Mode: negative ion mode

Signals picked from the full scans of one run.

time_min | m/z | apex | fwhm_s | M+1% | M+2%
5.10 | 510.642 | 3.0e0 | 10 | - | -
5.12 | 102.938 | 1.0e1 | 9 | - | -
5.12 | 363.736 | 8.1e0 | 8 | - | -
5.12 | 260.822 | 6.8e0 | 17 | - | -
5.14 | 342.859 | 1.3e1 | 16 | - | -
5.14 | 444.682 | 6.1e0 | 10 | - | -
5.14 | 478.696 | 5.1e0 | 10 | - | -
5.17 | 103.924 | 9.1e0 | 10 | - | -
5.17 | 154.950 | 6.1e0 | 9 | - | -
5.17 | 329.788 | 3.0e0 | 8 | - | -
5.19 | 259.830 | 7.8e0 | 11 | - | -
5.20 | 216.828 | 1.1e1 | 6 | - | -
5.20 | 261.826 | 7.1e0 | 14 | - | -
5.20 | 186.893 | 5.7e0 | 14 | - | -
5.20 | 178.862 | 3.0e0 | 4 | - | -
5.22 | 340.862 | 1.4e1 | 9 | - | -
5.22 | 429.803 | 9.1e0 | 20 | - | -
5.25 | 220.836 | 1.2e1 | 5 | - | -
5.25 | 401.810 | 1.0e1 | 9 | - | -
5.25 | 237.870 | 5.6e0 | 8 | - | -
5.27 | 219.833 | 9.1e0 | 5 | - | -
5.27 | 238.877 | 7.1e0 | 8 | - | -
5.31 | 178.886 | 4.1e0 | 5 | - | -
5.32 | 174.865 | 8.1e0 | 7 | - | -
5.34 | 408.717 | 7.8e0 | 9 | - | -
5.34 | 104.931 | 6.1e0 | 20 | - | -
5.36 | 102.952 | 8.9e0 | 11 | - | -
5.37 | 103.919 | 6.1e0 | 8 | - | -
5.39 | 300.877 | 6.1e0 | 10 | - | -
5.41 | 240.875 | 9.1e0 | 10 | - | -
5.42 | 488.789 | 6.1e0 | 7 | - | -
5.42 | 117.930 | 4.5e0 | 4 | - | -
5.42 | 359.731 | 3.7e0 | 10 | - | -
5.44 | 218.828 | 1.1e1 | 8 | - | -
5.44 | 542.740 | 9.1e0 | 4 | - | -
5.44 | 628.667 | 6.1e0 | 10 | - | -
5.49 | 299.792 | 1.0e1 | 7 | - | -
5.49 | 154.950 | 6.1e0 | 8 | - | -
5.49 | 271.881 | 5.1e0 | 8 | - | -
5.49 | 322.737 | 5.1e0 | 9 | - | -
